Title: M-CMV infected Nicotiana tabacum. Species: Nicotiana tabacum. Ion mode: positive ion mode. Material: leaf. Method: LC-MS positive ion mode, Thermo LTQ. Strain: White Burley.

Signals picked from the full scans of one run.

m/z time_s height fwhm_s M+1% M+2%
346.3 227 1.4e4 3 - -
759.7 227 1.4e4 4 - -
331.3 227 2.1e4 3 - -
827.9 227 1.2e4 2 - -
98.8 228 3.0e4 141 - -
192.1 228 2.6e4 7 - -
451.4 228 2.4e4 2 38 -
362.3 228 1.8e4 2 - -
238.2 228 1.1e4 9 - -
285.1 228 4.4e4 1 - -
492.4 228 3.8e4 2 - -
493.5 228 3.6e4 2 47 -
226.2 228 3.2e4 3 - -
264.2 228 2.1e4 3 - -
384.3 228 1.6e4 3 - -
269.3 228 1.6e4 3 - -
348.4 228 1.5e4 2 - -
404.3 228 1.3e4 3 - -
244.1 228 1.3e4 6 - -
225.1 229 5.9e4 3 - -
295.9 229 5.5e4 7 - -
86.3 229 4.1e4 12 - -
94.2 229 3.8e4 59 - -
224.2 229 3.4e4 2 - -
114.1 229 2.4e4 12 - -
388.4 229 1.4e4 5 - -
108.0 229 1.3e4 9 - -
853.6 229 1.2e4 2 - -
190.1 229 6.1e4 2 - -
423.4 229 1.7e4 3 - -
604.9 229 1.3e4 2 - -
173.1 230 4.3e4 3 - -
300.1 230 4.2e4 3 - -
298.1 230 2.1e4 3 - -
534.2 230 1.5e4 5 - -
277.2 230 1.4e4 3 - -
167.9 230 6.0e4 3 - -
312.8 230 3.5e4 2 - -
283.3 230 2.6e4 3 - -
408.4 230 1.6e4 6 - -
371.3 230 1.6e4 4 - -
926.2 230 1.5e4 3 - -
430.2 230 1.4e4 3 - -
349.0 230 1.1e4 2 - -
246.1 230 2.0e4 9 - -
185.1 231 5.2e4 22 - -
251.2 231 2.3e4 3 - -
268.0 231 2.0e4 2 - -
273.2 231 1.8e4 3 - -
241.1 231 1.8e4 5 - -
263.2 231 1.4e4 5 - -
314.1 231 1.3e4 3 - -
258.1 231 3.5e4 3 - -
345.3 231 3.1e4 2 - -
361.3 231 2.7e4 2 - -
381.4 231 1.7e4 2 - -
367.3 231 1.3e4 2 - -
515.6 231 1.2e4 2 - -
319.1 232 5.4e4 2 30 -
376.0 232 5.2e4 2 - -
259.1 232 3.8e4 2 - -
383.3 232 3.0e4 2 - -
179.2 232 2.0e4 9 - -
382.3 232 1.4e4 3 - -
260.1 232 1.3e4 3 - -
362.4 232 1.3e4 2 - -
360.3 232 1.3e4 4 - -
463.4 232 1.2e4 18 - -
532.8 232 1.2e4 5 - -
538.3 232 1.2e4 4 - -
341.3 232 1.1e4 7 - -
188.0 232 3.3e4 3 - -
388.1 233 3.3e4 2 - -
393.4 233 2.2e4 2 - -
445.3 233 1.9e4 4 - -
253.3 233 1.5e4 4 - -
218.0 233 4.5e4 4 - -
397.4 233 2.2e4 2 39 -
445.4 233 2.2e4 2 - -
316.1 233 2.0e4 3 - -
141.1 233 1.3e4 3 - -
186.1 234 4.9e4 6 - -
837.9 234 2.9e4 2 49 -
843.5 234 1.8e4 4 71 -
314.3 234 1.4e4 3 - -
532.1 234 1.2e4 4 - -
823.1 234 5.5e4 2 44 23
313.2 234 3.3e4 2 - -
390.4 234 3.2e4 3 - -
352.0 234 2.6e4 2 - -
554.5 234 2.2e4 1 57 -
472.5 234 2.0e4 3 - -
336.4 234 1.8e4 2 - -
456.5 234 1.6e4 3 - -
501.3 234 1.5e4 4 - -
610.4 234 1.1e4 3 - -
389.3 234 4.9e4 2 - -
823.3 234 3.4e4 4 70 -
767.1 235 1.7e4 3 - -
453.3 235 1.4e4 2 - -
171.2 235 4.3e4 4 - -
468.3 235 2.1e4 4 - -
250.2 235 1.9e4 2 - -
193.1 236 1.9e4 8 - -
467.4 236 1.8e4 2 - -
805.2 236 2.8e4 2 - -
510.8 236 1.5e4 2 - -
362.2 236 3.0e4 3 - -
519.1 236 2.0e4 3 - -
477.4 236 1.8e4 2 46 -
363.2 236 1.7e4 3 37 -
414.3 236 1.6e4 3 - -
341.2 236 1.4e4 3 - -
361.3 237 2.2e4 4 - -
335.2 237 1.3e4 3 - -
351.2 237 2.7e4 3 - -
340.3 237 1.9e4 2 - -
117.0 237 1.2e4 18 - -
169.1 238 6.5e4 23 - -
189.0 238 5.6e4 2 - -
356.3 238 2.9e4 2 - -
333.2 238 2.6e4 2 - -
355.3 238 2.3e4 2 - -
357.3 238 1.6e4 3 - -
293.3 238 1.6e4 4 - -
350.3 238 1.3e4 5 - -
238.1 238 3.0e4 2 - -
306.1 238 2.4e4 2 - -
129.0 238 2.1e4 17 - -
170.1 238 2.0e4 35 - -
316.2 238 1.9e4 5 - -
310.2 238 1.7e4 6 - -
524.4 238 1.5e4 2 - -
396.5 238 1.5e4 2 - -
452.3 238 1.3e4 3 - -
539.5 238 1.2e4 1 - -
845.5 239 3.1e4 2 27 -
489.5 239 1.5e4 3 - -
523.3 239 1.5e4 2 - -
367.2 239 1.4e4 3 - -
218.1 239 4.9e4 3 - -
831.5 239 3.7e4 2 - -
213.1 239 3.4e4 3 - -
232.0 239 2.3e4 11 - -
101.0 239 2.1e4 22 - -
406.3 239 1.5e4 4 - -
403.2 239 1.4e4 4 - -
602.5 239 1.2e4 4 - -
303.4 239 6.4e4 3 - -
628.2 239 2.0e4 2 - -
528.0 239 1.9e4 3 - -
404.2 239 1.6e4 2 - -
520.1 239 1.5e4 2 52 -
629.1 239 1.3e4 1 - -
387.3 239 1.2e4 5 - -
394.2 239 1.2e4 2 - -
405.2 239 1.2e4 3 - -
212.2 240 3.4e4 5 - -
323.3 240 2.9e4 3 - -
605.2 240 2.6e4 2 - -
601.9 240 2.6e4 2 - -
317.2 240 2.4e4 6 - -
624.3 240 2.0e4 2 - -
496.4 240 1.5e4 3 - -
529.1 240 1.3e4 4 - -
242.1 240 4.3e4 3 - -
620.1 241 1.6e4 2 44 -
289.3 241 1.5e4 4 - -
290.1 241 1.4e4 5 - -
328.3 241 1.3e4 11 - -
511.5 241 1.3e4 10 - -
262.1 241 1.2e4 4 - -
338.1 241 1.2e4 4 - -
838.4 241 2.6e4 5 - -
366.2 241 1.6e4 4 - -
346.1 242 4.4e4 2 - -
287.0 242 3.7e4 16 - -
247.2 242 3.5e4 2 - -
282.2 242 3.3e4 2 - -
226.2 242 2.8e4 2 - -
413.4 242 2.8e4 4 - -
307.4 242 2.0e4 2 - -
281.2 242 1.7e4 3 - -
700.9 242 1.5e4 3 - -
504.7 242 1.3e4 5 - -
457.3 242 1.2e4 4 - -
438.4 242 1.1e4 3 - -
308.1 242 4.0e4 2 - -
246.2 242 2.5e4 4 - -
313.2 242 1.7e4 2 - -
291.2 242 1.5e4 4 - -
351.3 242 1.5e4 3 - -
468.2 243 1.2e4 6 - -
476.1 243 5.2e4 2 30 -
475.1 243 2.3e4 3 - -
526.0 243 1.2e4 4 - -
503.4 243 1.1e4 4 - -
481.5 243 6.7e4 2 23 -
373.3 243 2.8e4 2 - -
526.3 243 2.0e4 3 - -
519.3 243 1.4e4 3 - -
533.6 243 1.4e4 2 - -
251.2 243 1.2e4 6 - -
340.3 243 1.2e4 5 - -
548.2 244 5.9e4 2 38 17
839.4 244 2.7e4 3 - -
879.4 244 2.3e4 2 47 -
806.4 244 2.2e4 1 41 -
876.3 244 2.2e4 1 70 -
805.4 244 2.1e4 5 - -
553.5 244 2.0e4 1 - -
554.5 244 1.7e4 2 - -
700.2 244 1.6e4 4 - -
441.3 244 1.5e4 3 - -
368.3 244 1.5e4 3 - -
867.4 244 1.4e4 1 - -
562.4 244 1.3e4 4 - -
861.5 244 1.2e4 3 - -
862.5 244 1.2e4 2 - -
192.2 244 2.9e4 3 - -
547.5 244 1.8e4 3 - -
292.3 244 1.5e4 5 - -
308.1 245 4.4e4 2 - -
313.2 245 1.7e4 2 - -
411.4 245 1.3e4 3 - -
265.2 245 1.7e4 2 - -
80.2 245 1.6e4 5 - -
158.2 245 1.4e4 41 - -
563.3 245 1.3e4 2 - -
854.7 245 1.3e4 6 - -
804.9 245 1.1e4 4 - -
86.4 246 5.0e4 8 - -
392.2 246 2.3e4 3 - -
282.1 246 2.1e4 2 - -
243.2 246 1.6e4 5 - -
853.7 246 1.2e4 8 80 -
644.4 247 1.8e4 2 - -
269.2 247 1.6e4 3 - -
537.2 247 1.4e4 3 52 -
245.2 247 1.4e4 5 - -
242.1 247 4.5e4 3 - -
235.1 247 4.0e4 4 - -
244.1 247 3.8e4 2 - -
837.1 247 3.6e4 5 - -
268.1 247 3.3e4 2 - -
249.2 247 1.8e4 3 - -
843.5 248 6.4e4 2 54 -
332.3 248 1.2e4 7 - -
208.1 248 2.9e4 3 - -
298.2 248 1.4e4 3 - -
528.2 248 1.1e4 2 - -
191.1 249 6.5e4 2 - -
493.5 249 1.3e4 2 - -
231.2 249 1.2e4 4 - -
233.2 249 3.4e4 3 - -
251.2 249 2.2e4 2 - -
363.3 249 1.8e4 2 - -
267.2 249 1.1e4 23 - -
390.2 249 1.1e4 2 - -
492.5 250 2.0e4 3 - -
305.2 250 4.6e4 3 - -
295.4 250 3.8e4 4 - -
827.4 250 1.9e4 4 54 -
530.5 250 1.8e4 4 - -
127.1 250 1.7e4 72 - -
519.2 250 1.4e4 3 - -
560.4 250 1.2e4 3 - -
520.1 251 5.8e4 2 22 -
309.1 251 5.8e4 2 - -
752.1 251 5.4e4 2 - -
525.5 251 2.8e4 2 - -
390.4 251 2.7e4 3 - -
584.2 251 2.4e4 3 60 -
575.3 251 2.2e4 2 - -
299.2 251 1.9e4 3 - -
757.5 251 1.9e4 2 - -
340.2 251 1.7e4 3 - -
345.3 251 1.4e4 4 - -
505.4 251 1.2e4 6 - -
586.2 251 1.1e4 3 - -
294.2 251 6.0e4 2 - -
241.2 251 5.2e4 2 - -
969.1 251 4.9e4 3 44 -
389.3 251 4.7e4 2 - -
216.1 251 4.1e4 2 - -
483.2 251 2.3e4 2 - -
242.2 251 1.6e4 2 - -
991.5 251 1.5e4 2 - -
485.3 251 1.5e4 4 48 -
611.3 251 1.3e4 3 - -
538.3 251 1.2e4 3 - -
501.3 251 1.2e4 3 - -
546.2 251 1.2e4 2 - -
805.3 252 5.5e4 2 55 -
591.2 252 4.4e4 1 - -
606.3 252 3.4e4 3 31 -
353.3 252 2.9e4 2 - -
634.5 252 2.8e4 2 36 28
484.2 252 1.9e4 3 - -
360.3 252 1.3e4 8 - -
634.0 252 2.6e4 3 39 -
593.2 252 2.1e4 3 - -
617.3 252 1.2e4 3 - -
605.7 252 1.1e4 4 - -
286.8 252 2.8e4 3 - -
368.2 252 2.2e4 2 - -
347.2 252 1.9e4 3 - -
82.4 252 1.4e4 4 - -
860.5 252 1.3e4 2 40 -
369.3 252 1.3e4 3 - -
402.2 253 6.1e4 2 - -
226.2 253 2.7e4 3 - -
412.5 253 1.2e4 3 - -
341.4 253 4.1e4 4 - -
531.2 253 3.4e4 2 52 -
218.2 253 3.1e4 3 - -
489.4 253 2.5e4 3 - -
254.2 253 2.1e4 2 - -
282.1 253 1.3e4 4 - -
255.2 254 4.5e4 3 - -
194.2 254 4.1e4 4 - -
536.1 254 2.5e4 10 - -
404.5 254 2.4e4 2 - -
523.4 254 2.0e4 3 - -
490.0 254 1.9e4 3 - -
240.1 254 1.9e4 7 - -
547.1 254 1.8e4 3 - -
356.2 254 1.2e4 3 - -
522.4 254 2.3e4 3 - -
610.2 254 1.6e4 2 - -
357.0 254 1.3e4 3 - -
390.2 255 3.1e4 2 - -
276.0 255 2.8e4 1 - -
395.3 255 1.7e4 3 - -
744.0 255 1.5e4 3 - -
257.2 255 1.3e4 4 - -
275.1 255 1.3e4 3 - -
836.2 255 1.2e4 3 - -
837.1 255 3.3e4 6 65 -
274.0 255 2.7e4 3 - -
308.4 255 1.8e4 3 - -
331.3 255 1.8e4 2 - -
745.3 255 1.8e4 2 - -
295.0 255 1.8e4 4 - -
854.2 255 1.4e4 4 - -
238.1 255 4.2e4 2 - -
859.5 255 2.5e4 2 - -
260.2 255 2.4e4 3 - -
362.2 255 2.1e4 9 - -
291.3 255 1.6e4 2 - -
853.9 255 1.6e4 2 - -
375.4 255 1.5e4 3 - -
367.4 255 1.4e4 5 - -
821.3 255 1.4e4 3 - -
554.5 256 6.4e4 2 44 -
371.3 256 1.2e4 13 - -
237.1 256 4.3e4 2 - -
806.5 256 1.4e4 4 - -
370.2 256 1.4e4 4 - -
288.1 257 2.0e4 10 - -
267.5 257 1.7e4 3 - -
346.2 257 1.7e4 4 - -
433.4 257 3.9e4 2 23 -
303.6 257 2.9e4 5 - -
273.3 257 2.1e4 4 - -
805.4 257 1.5e4 4 - -
274.2 257 1.1e4 4 - -
278.4 258 3.8e4 2 - -
807.4 258 3.5e4 2 44 -
823.6 258 3.0e4 3 - -
825.3 258 2.5e4 3 40 -
829.6 258 2.1e4 2 70 -
273.2 258 1.8e4 6 - -
464.2 258 1.2e4 5 - -
500.1 258 1.2e4 3 - -
635.2 258 1.7e4 2 - -
323.3 259 6.1e4 2 31 -
265.2 259 1.5e4 5 - -
617.6 259 1.1e4 3 - -
317.5 259 2.2e4 5 - -
821.3 259 1.4e4 2 - -
405.3 260 3.9e4 2 - -
226.1 260 3.0e4 3 - -
406.3 260 2.9e4 2 - -
404.4 260 1.7e4 2 - -
471.4 260 1.6e4 2 - -
880.3 260 1.5e4 4 - -
466.2 260 1.4e4 3 - -
525.5 260 1.4e4 2 - -
373.4 260 1.3e4 3 - -
283.3 260 1.2e4 3 - -
322.3 260 1.2e4 2 - -
488.1 260 6.2e4 2 22 -
493.4 260 3.2e4 2 52 -
300.3 260 2.4e4 3 - -
315.3 260 1.5e4 3 - -
521.1 260 1.2e4 7 - -
381.3 261 3.3e4 2 - -
342.3 261 1.5e4 5 - -
243.2 261 1.3e4 3 - -
